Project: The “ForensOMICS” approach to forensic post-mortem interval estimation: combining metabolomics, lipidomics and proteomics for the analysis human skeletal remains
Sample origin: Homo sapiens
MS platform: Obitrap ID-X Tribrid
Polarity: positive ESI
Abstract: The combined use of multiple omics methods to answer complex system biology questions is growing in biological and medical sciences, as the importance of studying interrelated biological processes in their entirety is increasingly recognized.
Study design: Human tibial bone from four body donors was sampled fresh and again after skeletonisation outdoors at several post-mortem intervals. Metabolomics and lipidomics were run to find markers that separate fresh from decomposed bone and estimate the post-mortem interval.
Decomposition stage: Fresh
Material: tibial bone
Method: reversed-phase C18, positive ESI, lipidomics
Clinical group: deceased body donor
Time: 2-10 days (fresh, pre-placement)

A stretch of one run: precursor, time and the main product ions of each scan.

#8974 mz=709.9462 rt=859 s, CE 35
very strong: 664.461,496.273,608.399
strong: 552.336,495.270,440.209,89.060,384.147,133.087,383.143,439.206,551.331
medium: 327.078,419.040

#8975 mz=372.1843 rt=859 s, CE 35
very strong: 372.184
strong: 106.065
medium: 89.060,332.040,326.158,138.883,111.910,133.086,148.816,161.097,114.900

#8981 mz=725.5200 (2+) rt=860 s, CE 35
very strong: 173.463
strong: 147.358,727.683,133.086,177.111,147.368,147.339,147.349,423.979,1229.714,854.320,1335.333,221.138,687.973

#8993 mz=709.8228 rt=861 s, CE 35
very strong: 664.462,496.273
strong: 608.399,495.269,552.335,440.210,89.060,439.205,384.147
medium: 551.331,383.143,133.086,327.079,328.083

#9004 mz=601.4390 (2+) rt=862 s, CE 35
very strong: 173.458
strong: 133.085,177.112,417.261,178.115,134.089,1172.666,256.670,173.467,896.406,392.729
medium: 1085.569,1071.820,240.002

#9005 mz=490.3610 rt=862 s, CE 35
very strong: 355.069
strong: 374.872,366.866,117.924,172.915,94.997

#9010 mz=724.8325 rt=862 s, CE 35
very strong: 89.060,133.087
strong: 177.113,87.045,87.042

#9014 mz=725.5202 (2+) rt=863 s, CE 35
very strong: 173.456,173.466,133.086
strong: 1142.120,1313.316,830.468,177.112,890.875,431.438,223.910,264.279,148.171
medium: 133.683,150.102

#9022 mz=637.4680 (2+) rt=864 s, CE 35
very strong: 173.462
strong: 639.661,133.085
medium: 199.124,1027.059,177.112,466.467,1108.148,524.862,715.694,155.933,639.553,475.865,816.187

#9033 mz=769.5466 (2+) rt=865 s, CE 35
very strong: 173.462,133.086
strong: 177.112,221.138,341.342,761.532
medium: 199.125,265.165,251.665,916.551,377.805,192.920,784.498,803.566

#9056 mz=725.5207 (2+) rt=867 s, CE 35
very strong: 173.462
strong: 133.086,727.677
medium: 1098.834,970.265,524.585,273.333,357.210,616.999,221.640,678.338,222.637,198.624,161.787

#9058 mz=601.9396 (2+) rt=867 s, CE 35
very strong: 173.457,173.467
strong: 133.086,417.260,177.111
medium: 134.089,221.138,566.962,1199.299,723.898,277.957,127.037,130.662,198.229

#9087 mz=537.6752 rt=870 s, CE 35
very strong: 282.279
strong: 281.295,299.305
medium: 402.715,319.746,462.259,123.999,76.946,237.084,316.213,132.848

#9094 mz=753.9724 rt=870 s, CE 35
very strong: 89.059,393.786,646.764,564.794,378.981,572.308,274.879,191.054,449.149
strong: 87.044,133.086,114.076,95.001,96.952

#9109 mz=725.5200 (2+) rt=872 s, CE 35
very strong: 173.464,133.086
strong: 173.454,177.112,221.138
medium: 717.509,588.241,718.007,341.343,321.757,161.117,361.699,219.937,148.361

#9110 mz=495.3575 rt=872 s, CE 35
very strong: 89.060,133.085
strong: 80.947,106.963,99.972,271.784

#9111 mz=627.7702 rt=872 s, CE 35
very strong: 89.059,133.086
strong: 456.799,494.098,258.836,104.984,103.039

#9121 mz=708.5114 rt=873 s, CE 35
very strong: 665.464,497.276,89.060,553.340,609.403,496.270,440.211
strong: 516.784,495.270,133.087,177.112,579.971,568.913,552.336

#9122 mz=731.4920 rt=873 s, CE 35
very strong: 133.086,89.060,641.091,727.425,82.997,258.848,268.778

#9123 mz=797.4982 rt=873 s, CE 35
very strong: 277.965,246.977,402.193,523.471,350.099,212.756,190.955,89.060,148.090,116.145

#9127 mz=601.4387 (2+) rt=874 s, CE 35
very strong: 173.460
strong: 133.086,177.111
medium: 585.444,417.938,159.053,177.425,140.789,120.704,129.153

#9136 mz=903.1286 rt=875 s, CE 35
very strong: 603.533
medium: 604.537,601.518,95.085,265.252,602.520
weak: 605.544,121.101,135.116,339.288,97.101

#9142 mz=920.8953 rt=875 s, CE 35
very strong: 133.085
strong: 313.311,903.659,177.111,343.770,456.514,381.006,333.277,261.154,128.853,124.137,122.036,115.013

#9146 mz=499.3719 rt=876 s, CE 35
very strong: 89.059
strong: 133.086,158.964,364.804,140.996,159.005,188.044

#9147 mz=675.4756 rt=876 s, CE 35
very strong: 89.059,618.096,478.507,80.948,264.069,369.975,120.091,191.003,243.909,368.704,287.333,173.154

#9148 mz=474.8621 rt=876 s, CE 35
very strong: 92.051,122.060,399.161,390.996,455.412,306.999,300.833,107.049,134.091,453.269,129.092,96.929,86.923

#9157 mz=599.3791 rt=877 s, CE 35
very strong: 89.059
strong: 133.086,530.974,556.596,515.071,530.379,90.063,234.895,307.667

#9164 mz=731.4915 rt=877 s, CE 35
very strong: 133.086,485.478,731.502,89.060,167.151,283.921
strong: 273.161,493.480,106.962

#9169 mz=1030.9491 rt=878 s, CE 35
very strong: 602.586
strong: 165.091,1030.951
medium: 336.325
weak: 708.714,537.666,586.534,235.976,137.040,255.198,149.947

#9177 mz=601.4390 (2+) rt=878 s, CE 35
very strong: 173.463
strong: 133.085,173.454
medium: 221.138,177.112,417.259,850.764,455.945,416.259,420.892,208.358,550.416,308.397,205.896
